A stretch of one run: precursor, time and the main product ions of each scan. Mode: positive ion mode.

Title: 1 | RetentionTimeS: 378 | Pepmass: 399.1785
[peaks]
(399.179 10000);
(283.261 4866);
(296.291 1414);
(397.320 1248);
(152.111 1206);
(245.231 1206);
(109.102 1122);
(163.075 1060);
(337.247 1060);
(116.128 998);
(216.079 998);
(327.696 998);
(185.794 956);
(299.123 936);
(396.306 936);
(142.937 915);
(289.224 915);
(227.119 873);
(338.344 873);
(378.210 873);
(97.024 853);
(345.113 853)

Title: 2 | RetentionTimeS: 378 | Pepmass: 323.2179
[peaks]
(323.218 10000);
(188.132 5771);
(321.232 4905);
(125.101 4807);
(270.077 4807);
(304.218 4807);
(277.218 4326);
(265.139 4136);
(306.245 3174);
(247.196 2981);
(153.092 2886);
(252.177 2500);
(237.177 1635)

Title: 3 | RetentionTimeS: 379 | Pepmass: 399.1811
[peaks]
(399.178 10000);
(283.263 4326);
(296.291 1628);
(141.096 1425);
(241.156 1375);
(379.300 1375);
(308.229 1323);
(397.238 1298);
(111.078 1247);
(227.143 1221);
(142.934 1196);
(249.042 1196);
(263.085 1196);
(271.206 1196);
(199.088 1171);
(277.215 1171);
(199.068 1119);
(175.180 1094);
(297.308 1094);
(344.333 1094);
(355.190 1094);
(322.300 1069)

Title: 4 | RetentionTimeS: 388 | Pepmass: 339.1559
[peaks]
(339.157 10000);
(142.937 2939);
(337.235 2491);
(337.105 2396);
(263.230 1821);
(185.119 1757);
(300.174 1630);
(225.174 1565);
(295.229 1470);
(239.123 1406);
(275.204 1373);
(301.142 1342);
(279.146 1246);
(295.174 1246);
(336.706 1246);
(318.911 1182);
(324.341 1182);
(296.293 1118);
(275.114 1086);
(301.167 1086);
(320.181 1086);
(234.948 1022)

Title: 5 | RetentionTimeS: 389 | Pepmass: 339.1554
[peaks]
(339.158 10000);
(337.109 2629);
(337.234 2158);
(301.135 2134);
(321.090 1315);
(142.939 1266);
(177.819 1216);
(254.092 1141);
(231.053 1116);
(106.134 1067);
(221.134 1017);
(203.106 992);
(295.236 992);
(297.154 992);
(306.318 992);
(153.127 943);
(106.966 894);
(250.186 894);
(241.138 869);
(291.123 869);
(257.134 844);
(324.311 844)

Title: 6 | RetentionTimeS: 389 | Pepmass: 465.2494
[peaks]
(385.291 10000);
(463.302 1943);
(386.290 1854);
(463.378 1177);
(186.141 1105);
(214.155 945);
(385.471 873);
(239.124 856);
(451.309 856);
(167.066 784);
(200.100 784);
(363.110 784);
(440.834 784);
(242.156 749);
(463.186 749);
(291.157 731);
(301.212 731);
(424.205 731);
(443.186 731);
(462.342 731);
(255.147 713);
(275.157 695)

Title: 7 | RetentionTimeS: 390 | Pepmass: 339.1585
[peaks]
(339.156 10000);
(301.140 4507);
(291.206 2042);
(219.153 2007);
(181.219 1796);
(337.101 1760);
(337.244 1725);
(247.033 1655);
(295.222 1620);
(255.099 1478);
(149.030 1409);
(181.120 1409);
(194.118 1409);
(268.229 1409);
(277.209 1373);
(142.941 1338);
(248.719 1338);
(121.999 1302);
(319.235 1302);
(337.225 1197);
(266.134 1162);
(337.237 1162)

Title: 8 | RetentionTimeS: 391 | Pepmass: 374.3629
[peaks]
(374.361 10000);
(372.352 2491);
(338.344 2286);
(356.356 2218);
(218.108 1877);
(301.147 1741);
(182.115 1672);
(286.331 1672);
(372.278 1638);
(173.079 1604);
(290.142 1570);
(326.073 1570);
(264.268 1536);
(283.260 1501);
(336.301 1501);
(351.155 1501);
(358.355 1467);
(251.166 1433);
(136.922 1399);
(319.288 1365);
(359.211 1365);
(173.119 1262)

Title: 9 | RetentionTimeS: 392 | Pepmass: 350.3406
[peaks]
(350.339 10000);
(227.201 1680);
(335.353 1166);
(142.176 1047);
(332.208 1047);
(249.218 988);
(241.255 969);
(295.198 929);
(183.145 909);
(266.999 909);
(339.227 870);
(173.114 850);
(308.167 751);
(151.097 731);
(333.231 731);
(179.042 712);
(239.229 712);
(137.076 692);
(305.180 672);
(309.321 652);
(257.939 632);
(89.942 553)

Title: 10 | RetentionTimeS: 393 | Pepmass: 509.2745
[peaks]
(429.318 10000);
(430.321 3630);
(507.329 1324);
(418.686 942);
(431.320 803);
(105.072 764);
(492.783 739);
(133.089 726);
(213.108 649);
(166.083 612);
(301.213 612);
(333.206 612);
(351.368 612);
(175.138 599);
(334.133 599);
(433.346 599);
(209.170 586);
(327.217 586);
(386.268 573);
(411.376 573);
(432.317 573);
(301.130 561)

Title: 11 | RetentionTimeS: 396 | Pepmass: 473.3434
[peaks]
(473.344 10000);
(389.199 1794);
(465.824 1699);
(471.284 1699);
(279.223 1603);
(225.186 1571);
(253.208 1571);
(407.706 1538);
(133.084 1506);
(317.197 1506);
(249.039 1443);
(471.355 1443);
(419.773 1410);
(364.105 1378);
(334.147 1315);
(341.191 1315);
(221.134 1218);
(414.274 1218);
(350.167 1154);
(326.954 1122);
(383.223 1122);
(265.181 1089)

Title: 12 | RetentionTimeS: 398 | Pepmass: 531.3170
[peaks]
(451.360 10000);
(529.365 9009);
(452.366 7480);
(529.459 7402);
(177.108 6719);
(283.172 5801);
(191.771 4961);
(391.790 4961);
(375.224 4426);
(446.291 4351);
(343.241 4275);
(185.121 4121);
(332.030 4121);
(417.216 4121);
(278.180 3970);
(286.115 3970);
(452.032 3816);
(297.167 3589);
(513.336 3511);
(528.343 3511);
(181.122 3435);
(345.087 3435)

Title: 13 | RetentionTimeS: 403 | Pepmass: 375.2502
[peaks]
(375.250 10000);
(373.349 1918);
(307.200 1262);
(169.009 1238);
(95.062 1190);
(373.278 1165);
(371.225 1141);
(221.134 1068);
(187.142 1044);
(224.205 995);
(121.065 971);
(140.042 971);
(349.207 971);
(283.261 922);
(350.145 898);
(373.384 898);
(110.136 850);
(313.208 825);
(294.044 801);
(315.190 777);
(365.439 340);
(227.057 316)

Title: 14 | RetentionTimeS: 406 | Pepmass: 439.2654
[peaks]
(439.264 10000);
(437.303 2500);
(355.276 2167);
(364.181 2100);
(337.206 1766);
(437.188 1766);
(268.993 1700);
(425.320 1600);
(421.284 1566);
(423.279 1533);
(209.158 1500);
(391.267 1500);
(437.369 1500);
(166.054 1466);
(355.216 1466);
(89.863 1367);
(191.182 1367);
(270.774 1367);
(101.918 1333);
(230.071 1333);
(232.125 1333);
(371.076 1333)

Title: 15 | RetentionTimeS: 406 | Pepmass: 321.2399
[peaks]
(321.241 10000);
(319.223 4185);
(174.097 3689);
(221.081 3689);
(158.996 3618);
(179.111 3618);
(298.218 3618);
(269.950 3545);
(193.077 3474);
(195.134 3474);
(95.085 3333);
(134.908 3262);
(319.138 3191);
(191.184 3120);
(265.152 2979);
(275.207 2837);
(319.256 2837);
(189.019 2766);
(265.888 2766);
(299.131 2625);
(303.261 2482);
(179.135 2411)

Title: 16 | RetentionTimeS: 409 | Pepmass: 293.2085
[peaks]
(293.209 10000);
(160.135 3044);
(291.237 1460);
(151.114 1361);
(176.140 1337);
(200.167 1312);
(253.176 1287);
(284.167 1287);
(273.223 1238);
(118.133 1188);
(181.830 1163);
(112.085 1114);
(291.256 1114);
(194.159 1015);
(109.061 941);
(255.210 941);
(80.887 916);
(159.122 891);
(221.107 891);
(200.971 817);
(271.145 817);
(145.108 743)

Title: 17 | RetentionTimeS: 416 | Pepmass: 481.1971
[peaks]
(481.195 10000);
(399.308 8413);
(400.309 7539);
(283.178 3936);
(239.238 3115);
(400.334 2952);
(371.383 2896);
(168.106 2842);
(350.696 2842);
(278.170 2788);
(376.181 2788);
(154.101 2732);
(181.128 2678);
(388.736 2678);
(415.194 2678);
(433.138 2678);
(465.377 2678);
(369.272 2568);
(401.300 2458);
(170.121 2405);
(318.073 2405);
(398.115 2405)

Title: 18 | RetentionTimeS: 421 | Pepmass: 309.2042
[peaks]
(309.203 10000);
(185.181 3076);
(247.237 2756);
(256.853 2756);
(273.259 2563);
(289.204 2372);
(307.231 2372);
(179.090 2307);
(307.141 2051);
(307.182 2051);
(291.272 1538)

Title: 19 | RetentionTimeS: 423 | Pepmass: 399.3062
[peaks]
(399.306 10000);
(311.295 2898);
(312.294 864);
(397.194 795);
(128.117 643);
(339.257 631);
(330.251 619);
(331.178 619);
(267.161 608);
(111.118 573);
(361.243 573);
(364.294 573);
(363.308 526);
(149.102 502);
(337.243 502);
(264.051 491);
(337.119 491);
(297.998 467);
(390.224 467);
(223.169 456);
(245.075 456);
(310.284 456)

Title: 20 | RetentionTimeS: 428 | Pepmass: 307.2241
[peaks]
(307.223 10000);
(305.157 1489);
(269.741 1136);
(172.177 1080);
(223.083 969);
(117.947 801);
(165.130 801);
(305.246 782);
(219.085 689);
(305.298 689);
(201.010 670);
(137.022 633);
(264.203 615);
(179.143 596);
(265.901 596);
(273.253 577);
(207.266 242)

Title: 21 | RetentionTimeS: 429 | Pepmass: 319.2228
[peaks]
(319.226 10000);
(317.192 4014);
(259.081 2305);
(317.204 2305);
(267.158 1821);
(286.179 1636);
(223.249 1599);
(234.829 1487);
(188.123 1450);
(247.114 1450);
(164.017 1376);
(266.108 1376);
(234.917 1115);
(312.810 1078);
(317.069 1078);
(317.120 1041);
(209.080 781);
(317.679 595);
(137.130 372);
(288.930 372);
(300.974 372);
(163.925 223)

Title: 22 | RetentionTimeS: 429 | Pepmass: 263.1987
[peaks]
(261.134 10000);
(160.133 7026);
(123.116 3967);
(130.086 3967);
(230.029 3635);
(136.104 3389);
(229.206 3057);
(112.990 2561);
(261.216 2479);
(215.091 2314);
(247.202 2231);
(243.197 2067);
(102.091 1322)

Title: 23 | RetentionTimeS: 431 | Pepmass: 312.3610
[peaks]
(312.364 10000);
(275.282 2971);
(180.103 1693);
(101.952 1565);
(109.125 1406);
(217.154 1373);
(127.117 1310);
(125.092 1246);
(123.114 1150);
(138.134 1150);
(211.832 1118);
(288.896 1086);
(251.208 1054);
(255.239 1022);
(295.287 1022);
(297.116 862);
(151.038 767);
(249.259 767);
(198.137 703);
(269.097 703);
(151.139 671);
(91.887 543)

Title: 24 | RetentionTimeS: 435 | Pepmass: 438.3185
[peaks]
(438.318 10000);
(421.344 3384);
(115.099 2935);
(159.119 2737);
(422.376 2537);
(111.086 2388);
(155.081 2388);
(270.928 2388);
(321.243 2339);
(261.226 2289);
(227.179 2239);
(179.180 2140);
(293.136 2140);
(359.200 2140);
(101.064 2090);
(436.287 2040);
(361.160 1940);
(267.168 1841);
(318.321 1841);
(167.004 1791);
(409.234 1741);
(377.142 1692)

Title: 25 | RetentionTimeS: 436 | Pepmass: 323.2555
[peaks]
(323.254 10000);
(321.136 2566);
(285.984 2389);
(210.126 2345);
(265.249 2080);
(318.130 1947);
(305.284 1903);
(168.066 1858);
(313.007 1858);
(201.117 1814);
(299.188 1681);
(155.969 1637);
(98.986 1549);
(155.143 1549);
(321.208 1504);
(305.253 1460);
(223.169 1327);
(249.174 1327);
(293.269 1327);
(181.010 1283);
(285.268 1283);
(225.117 840)

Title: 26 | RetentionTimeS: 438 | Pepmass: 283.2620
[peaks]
(237.218 10000);
(219.209 8721);
(220.217 6616);
(92.042 4812);
(125.096 4812);
(132.028 4060);
(182.085 4060);
(206.087 3760);
(265.262 3760);
(171.080 3608);
(109.104 3533);
(245.194 3533);
(125.139 3308);
(199.169 3308);
(281.127 3308);
(174.812 3232);
(171.141 3157);
(140.108 3008);
(237.155 3008);
(157.122 2932);
(198.989 2856);
(163.141 2781)

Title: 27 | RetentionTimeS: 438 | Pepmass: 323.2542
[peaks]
(323.257 10000);
(240.918 4757);
(321.318 3848);
(95.085 3568);
(249.847 3149);
(259.245 2938);
(307.259 2938);
(121.102 2868);
(177.138 2798);
(249.252 2658);
(287.153 2588);
(289.268 2588);
(313.211 2588);
(207.128 2518);
(122.103 2378);
(142.017 2378);
(319.736 2169);
(281.913 1889);
(320.238 1819);
(321.235 1049)

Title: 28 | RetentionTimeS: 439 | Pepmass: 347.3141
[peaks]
(325.204 10000);
(189.151 9277);
(133.091 8909);
(287.089 8909);
(322.979 8909);
(287.130 8186);
(345.095 8002);
(216.843 7641);
(315.254 7457);
(197.152 6728);
(288.051 6728);
(345.069 6550);
(239.241 5456);
(257.035 4366);
(255.210 4182);
(169.801 4001);
(129.148 1091);
(273.047 909)

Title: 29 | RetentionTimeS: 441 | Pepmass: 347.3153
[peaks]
(145.087 10000);
(134.087 8571);
(297.171 8038);
(90.921 7860);
(204.880 7321);
(327.257 7321);
(133.093 7143);
(345.080 6965);
(294.283 6787);
(345.176 6787);
(197.227 6606);
(291.840 6251);
(313.268 6073);
(253.253 5178);
(289.157 5178);
(309.150 3930);
(151.094 2857);
(344.038 2500);
(291.935 2322);
(151.131 1071);
(245.250 893)

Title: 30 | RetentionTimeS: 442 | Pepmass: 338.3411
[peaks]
(338.338 10000);
(303.299 4365);
(144.083 3198);
(123.116 3096);
(163.149 2996);
(333.373 2944);
(264.792 2639);
(309.216 2639);
(296.318 2539);
(336.277 2488);
(110.098 2437);
(226.215 2437);
(321.314 2437);
(91.089 2385);
(177.161 2183);
(229.073 2133);
(237.217 2133);
(114.097 2081);
(156.133 2081);
(277.209 2081);
(291.262 2081);
(109.098 2030)

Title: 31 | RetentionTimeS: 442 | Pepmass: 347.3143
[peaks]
(345.247 10000);
(165.091 8830);
(119.082 7664);
(78.061 7163);
(309.146 6999);
(138.021 6831);
(194.909 6330);
(286.149 6166);
(159.846 5333);
(329.240 5333);
(333.209 5164);
(345.150 5000);
(122.030 3331);
(151.097 3331);
(318.392 2999);
(129.090 1833)

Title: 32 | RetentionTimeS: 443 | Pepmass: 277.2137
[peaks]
(277.214 10000);
(137.132 1978);
(135.121 1758);
(160.133 1648);
(211.114 1318);
(236.157 1172);
(275.118 1172);
(231.736 183)

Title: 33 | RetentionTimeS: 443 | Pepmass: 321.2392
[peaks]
(321.240 10000);
(319.250 1260);
(278.213 944);
(311.203 889);
(214.007 870);
(98.988 852);
(285.163 833);
(231.095 815);
(265.249 815);
(279.219 759);
(111.078 741);
(255.118 741);
(301.129 741);
(294.153 722);
(293.150 667);
(125.094 630);
(275.194 555);
(319.206 555);
(299.109 518);
(124.909 426);
(277.221 407);
(268.200 278)

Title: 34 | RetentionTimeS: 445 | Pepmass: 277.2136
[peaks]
(277.211 10000);
(275.115 1919);
(86.920 1674);
(151.984 1470);
(275.181 1306);
(241.144 980)

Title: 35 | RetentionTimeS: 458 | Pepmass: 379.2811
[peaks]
(379.281 10000);
(105.072 1859);
(316.195 1785);
(337.283 1785);
(377.309 1747);
(358.186 1636);
(316.099 1412);
(323.223 1412);
(337.174 1338);
(299.154 1301);
(357.185 1301);
(205.077 1152);
(296.790 1152);
(321.240 1078);
(290.991 930);
(375.853 855)

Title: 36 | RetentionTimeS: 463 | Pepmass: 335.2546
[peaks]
(335.254 10000);
(319.054 921);
(312.138 883);
(309.234 767);
(291.194 652);
(307.204 627);
(302.703 576);
(333.212 576);
(333.237 576);
(140.898 550);
(173.137 499);
(209.104 486);
(318.315 461);
(330.281 448);
(153.129 435);
(236.972 409);
(263.247 409);
(132.135 396);
(325.199 396);
(320.206 371);
(333.355 345)

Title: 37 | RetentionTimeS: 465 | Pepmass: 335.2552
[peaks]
(335.256 10000);
(119.089 1008);
(331.175 970);
(175.038 931);
(169.978 894);
(206.850 817);
(297.154 779);
(333.337 779);
(151.097 760);
(165.135 723);
(331.798 723);
(333.158 703);
(333.235 665);
(325.204 608);
(153.021 551);
(320.224 532);
(279.153 494);
(333.090 494)

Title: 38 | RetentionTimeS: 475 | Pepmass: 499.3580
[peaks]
(499.362 10000);
(497.367 5146);
(496.362 4734);
(497.307 4675);
(381.276 3608);
(164.039 2664);
(165.084 2664);
(382.284 2544);
(261.164 2485);
(362.330 2485);
(417.908 2367);
(421.279 2249);
(439.335 2249);
(313.274 2190);
(444.225 2190);
(447.267 2072);
(311.224 2012);
(315.229 2012);
(321.058 1953);
(309.240 1893);
(325.114 1893);
(341.242 1893)

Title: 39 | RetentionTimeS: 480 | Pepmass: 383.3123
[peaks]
(383.313 10000);
(338.340 2388);
(342.186 766);
(341.213 550);
(137.132 514);
(344.396 486);
(228.062 468);
(341.176 468);
(271.748 460);
(360.196 450);
(134.925 432);
(380.808 432);
(337.006 414);
(281.102 396);
(197.099 387);
(336.399 387);
(155.002 378);
(358.203 378);
(142.072 360);
(219.132 360);
(282.886 360);
(364.234 360)

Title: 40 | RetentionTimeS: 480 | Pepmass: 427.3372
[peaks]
(427.338 10000);
(153.107 2473);
(324.311 1289);
(424.344 1184);
(123.114 1163);
(217.207 1121);
(103.020 1078);
(365.306 1078);
(157.135 1057);
(112.083 1036);
(216.190 1015);
(385.275 994);
(279.106 972);
(107.085 952);
(328.269 952);
(401.282 952);
(365.215 930);
(367.331 867);
(166.085 846);
(288.737 846);
(308.240 846);
(339.205 846)

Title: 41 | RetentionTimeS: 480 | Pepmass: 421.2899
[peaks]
(421.292 10000);
(301.669 1426);
(373.234 1206);
(353.145 1162);
(169.123 1075);
(393.881 1053);
(335.196 1031);
(381.212 1009);
(313.208 943);
(381.281 943);
(305.236 877);
(418.213 877);
(419.142 855);
(171.140 811);
(418.396 789);
(419.325 768);
(383.200 746);
(346.094 724);
(379.120 724);
(380.221 680);
(414.396 614);
(417.391 592)

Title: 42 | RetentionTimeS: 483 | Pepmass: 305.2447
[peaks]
(305.246 10000);
(258.108 6538);
(254.273 4359);
(287.096 3974);
(245.128 3333);
(231.090 2949);
(303.098 2564);
(212.913 2308);
(251.782 2179);
(221.128 1410);
(293.327 769);
(175.020 641);
(206.034 641)

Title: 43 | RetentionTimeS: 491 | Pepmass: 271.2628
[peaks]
(271.265 10000);
(173.158 3787);
(201.177 3501);
(251.242 3357);
(85.915 3142);
(218.196 3142);
(135.006 3071);
(187.172 2930);
(163.154 2786);
(95.087 2715);
(191.071 2644);
(216.205 2428);
(145.120 2142);
(164.136 2142);
(269.241 2142);
(234.137 1571);
(153.916 1357);
(190.014 1285);
(154.962 357)

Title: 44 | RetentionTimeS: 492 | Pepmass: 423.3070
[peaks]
(423.311 10000);
(385.230 3584);
(236.053 2595);
(407.370 2500);
(402.182 2406);
(323.262 2311);
(107.087 2217);
(272.802 2217);
(262.024 2123);
(238.899 2075);
(353.254 2075);
(212.118 2029);
(344.130 1981);
(363.160 1981);
(301.150 1934);
(421.230 1934);
(175.143 1887);
(317.168 1840);
(352.144 1840);
(420.324 1746);
(279.226 1698);
(348.189 1698)

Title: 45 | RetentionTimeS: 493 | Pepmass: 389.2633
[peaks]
(389.265 10000);
(185.160 3037);
(141.009 2974);
(386.413 2722);
(211.094 2659);
(387.345 2659);
(387.403 2659);
(281.129 2468);
(355.176 2468);
(386.237 2405);
(387.282 2341);
(166.216 2279);
(349.259 2152);
(387.247 1962);
(371.237 1772);
(368.386 1709);
(357.704 949)

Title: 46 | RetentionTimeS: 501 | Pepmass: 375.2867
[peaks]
(375.286 10000);
(353.269 1285);
(290.356 1166);
(119.052 1095);
(188.787 928);
(367.343 928);
(133.983 905);
(312.979 905);
(373.203 881);
(356.309 857);
(334.147 833);
(313.299 714);
(157.969 619);
(339.296 547);
(198.953 357);
(373.153 333)

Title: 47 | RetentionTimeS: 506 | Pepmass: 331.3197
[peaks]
(117.071 10000);
(329.086 9817);
(131.087 9451);
(215.141 8725);
(289.160 8365);
(146.068 7999);
(291.225 7999);
(286.944 7816);
(288.095 7633);
(228.197 7273);
(329.240 7090);
(220.022 6907);
(275.260 6907);
(311.112 6547);
(292.190 6364);
(179.136 6001);
(118.961 5818);
(313.253 4909);
(291.167 4726);
(118.894 3999)

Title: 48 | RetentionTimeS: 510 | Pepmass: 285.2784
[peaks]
(285.279 10000);
(149.137 5352);
(139.113 4912);
(169.143 4211);
(283.221 4036);
(170.071 3948);
(201.182 3860);
(265.255 3860);
(187.169 3772);
(193.855 3596);
(283.144 3508);
(283.071 3420);
(173.145 3157);
(273.082 3157);
(89.061 2896);
(226.113 2808);
(244.842 2632);
(268.252 1666);
(151.846 1228)

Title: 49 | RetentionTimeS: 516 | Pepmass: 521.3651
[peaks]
(521.369 10000);
(441.350 7544);
(518.843 3232);
(519.375 3232);
(188.109 2974);
(299.167 2932);
(478.333 2759);
(513.936 2759);
(149.141 2500);
(220.271 2457);
(243.144 2457);
(518.329 2457);
(221.137 2413);
(254.143 2371);
(454.260 2241);
(402.295 2198);
(510.374 2198);
(395.714 2156);
(276.162 2112);
(395.229 2112);
(155.098 2069);
(440.838 2069)

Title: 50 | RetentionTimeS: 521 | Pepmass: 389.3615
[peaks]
(197.226 10000);
(389.359 8716);
(313.308 6470);
(255.271 5093);
(127.149 3074);
(387.156 2522);
(198.231 2477);
(347.290 2247);
(387.087 2247);
(117.091 2202);
(387.321 2156);
(111.120 2111);
(288.180 2111);
(111.927 2018);
(314.319 2018);
(141.164 1973);
(302.963 1973);
(115.141 1926);
(139.148 1881);
(113.128 1697);
(155.178 1652);
(387.129 1652)

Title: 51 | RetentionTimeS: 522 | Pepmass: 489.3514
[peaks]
(489.356 10000);
(233.111 1168);
(289.065 1036);
(233.179 905);
(226.952 855);
(334.296 839);
(87.984 789);
(235.125 757);
(332.893 740);
(381.293 724);
(389.227 691);
(279.230 674);
(305.156 674);
(486.740 658);
(111.044 641);
(449.277 641);
(481.027 641);
(482.464 641);
(487.361 641);
(482.792 625);
(415.182 609);
(448.413 592)

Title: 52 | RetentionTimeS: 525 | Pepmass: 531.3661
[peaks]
(531.368 10000);
(529.390 1573);
(529.372 1231);
(135.003 780);
(279.715 753);
(279.203 698);
(305.173 698);
(529.318 698);
(345.276 629);
(353.003 629);
(528.279 629);
(337.236 616);
(521.349 616);
(308.726 588);
(264.789 575);
(177.103 561);
(251.135 561);
(333.685 561);
(477.432 547);
(528.389 547);
(215.947 533);
(303.177 533)

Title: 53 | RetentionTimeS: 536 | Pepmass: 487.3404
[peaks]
(485.358 10000);
(487.341 9463);
(485.277 2861);
(312.989 1886);
(319.146 1750);
(316.318 1616);
(262.243 1549);
(285.090 1482);
(417.212 1414);
(255.977 1381);
(476.341 1381);
(135.005 1346);
(289.160 1279);
(467.311 1212);
(199.099 1010);
(420.862 1010);
(261.103 977);
(354.010 977);
(273.164 943)

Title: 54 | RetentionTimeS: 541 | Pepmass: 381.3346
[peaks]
(381.333 10000);
(314.997 1456);
(198.891 1348);
(181.970 1305);
(379.360 1174);
(221.087 1108);
(315.173 1044);
(99.059 956);
(134.999 935);
(270.968 913);
(316.011 913);
(338.952 913);
(133.128 870);
(220.889 782);
(379.332 782);
(379.306 739);
(177.162 696);
(243.940 696);
(311.994 696);
(379.178 696);
(190.245 565);
(296.906 565)

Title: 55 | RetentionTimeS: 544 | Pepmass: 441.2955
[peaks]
(441.297 10000);
(439.343 2084);
(375.112 953);
(438.281 872);
(375.918 792);
(173.093 743);
(371.172 711);
(438.235 711);
(156.945 695);
(357.264 646);
(358.216 646);
(410.383 630);
(317.087 614);
(376.853 614);
(399.160 598);
(315.148 582);
(354.010 565);
(394.296 533);
(306.893 501);
(439.286 501);
(286.183 452);
(134.996 436)

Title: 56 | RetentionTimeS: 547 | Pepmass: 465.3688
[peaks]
(465.371 10000);
(463.276 4893);
(463.308 4893);
(463.780 4036);
(242.282 3071);
(270.976 2393);
(437.149 1857);
(135.006 1786);
(311.998 1678);
(462.510 1643);
(463.096 1608);
(440.693 1536);
(449.333 1465);
(431.281 1393);
(462.369 1393);
(463.379 1393);
(321.911 1250);
(336.856 1214);
(402.675 1214);
(463.180 1214);
(331.987 1143);
(395.281 1107)

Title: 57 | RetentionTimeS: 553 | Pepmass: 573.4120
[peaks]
(573.411 10000);
(315.012 2227);
(478.416 2113);
(534.523 2113);
(137.095 1925);
(173.077 1925);
(279.200 1812);
(536.310 1774);
(318.176 1736);
(351.218 1736);
(571.695 1736);
(317.171 1698);
(361.123 1660);
(570.309 1660);
(571.455 1622);
(484.937 1584);
(354.119 1510);
(319.185 1472);
(169.188 1434);
(482.932 1434);
(338.982 1396);
(571.352 1396)

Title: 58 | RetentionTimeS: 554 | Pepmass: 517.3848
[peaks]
(517.381 10000);
(233.115 3674);
(515.347 2251);
(104.063 1681);
(335.025 1482);
(293.218 1453);
(381.289 1367);
(515.397 1367);
(161.931 1282);
(259.168 1225);
(272.165 1168);
(347.064 1140);
(117.067 1111);
(299.956 1111);
(200.954 1025);
(427.857 1025);
(474.840 969);
(247.039 940);
(235.116 912);
(458.960 912);
(197.969 883);
(481.249 883)

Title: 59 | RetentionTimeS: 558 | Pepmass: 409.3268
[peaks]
(409.326 10000);
(280.322 989);
(283.751 973);
(364.899 941);
(371.156 877);
(270.983 829);
(350.082 781);
(135.000 734);
(364.956 734);
(333.355 718);
(365.911 622);
(394.348 606);
(345.894 590);
(407.276 590);
(272.983 574);
(308.209 574);
(256.066 558);
(407.334 542);
(343.917 526);
(362.879 526);
(271.978 510);
(407.198 510)

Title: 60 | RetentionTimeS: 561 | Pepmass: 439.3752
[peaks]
(439.374 10000);
(437.235 1936);
(146.066 1074);
(395.372 792);
(285.114 739);
(317.867 722);
(330.245 722);
(246.027 704);
(226.952 687);
(219.976 669);
(371.149 669);
(382.055 669);
(404.942 651);
(434.884 634);
(218.950 616);
(418.295 598);
(435.860 598);
(200.866 511);
(270.984 511);
(284.915 511);
(248.223 493);
(316.269 493)

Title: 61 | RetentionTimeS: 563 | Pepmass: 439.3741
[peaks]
(439.378 10000);
(437.233 6343);
(345.043 2437);
(135.004 2185);
(241.206 1848);
(437.343 1848);
(423.435 1681);
(369.085 1638);
(433.018 1597);
(226.955 1512);
(437.444 1428);
(259.081 1344);
(270.974 1302);
(314.964 1302);
(437.165 1261);
(174.002 1218);
(354.010 1177);
(435.805 924);
(300.978 756);
(435.249 672);
(235.082 252)

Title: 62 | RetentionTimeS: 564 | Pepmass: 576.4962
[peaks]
(576.495 10000);
(270.979 3586);
(315.000 3081);
(507.263 2363);
(573.411 2363);
(210.115 2194);
(545.376 2152);
(545.886 2152);
(551.795 1941);
(540.886 1898);
(551.724 1898);
(396.357 1857);
(487.372 1814);
(574.401 1814);
(534.444 1772);
(376.957 1561);
(509.255 1519);
(135.008 1477);
(311.291 1477);
(373.260 1434);
(371.939 1393);
(506.447 1393)

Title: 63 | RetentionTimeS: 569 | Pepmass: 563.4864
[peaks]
(561.403 10000);
(313.323 7977);
(270.971 6181);
(255.268 5955);
(256.274 5616);
(381.278 5616);
(135.008 5506);
(314.994 5506);
(354.006 5506);
(113.132 5393);
(430.944 5280);
(560.901 5280);
(367.286 5167);
(139.134 5056);
(541.336 5056);
(547.307 5056);
(162.194 4944);
(280.261 4944);
(315.332 4831);
(316.000 4831);
(357.008 4831);
(328.356 4718)

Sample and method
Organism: Homo sapiens
MS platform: maXis
Run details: method: electrospray ionization (positive), C18 reverse phase, maXis Impact; material: skin swab; extract: ethanol-water (1:1); clinical group: healthy
Project: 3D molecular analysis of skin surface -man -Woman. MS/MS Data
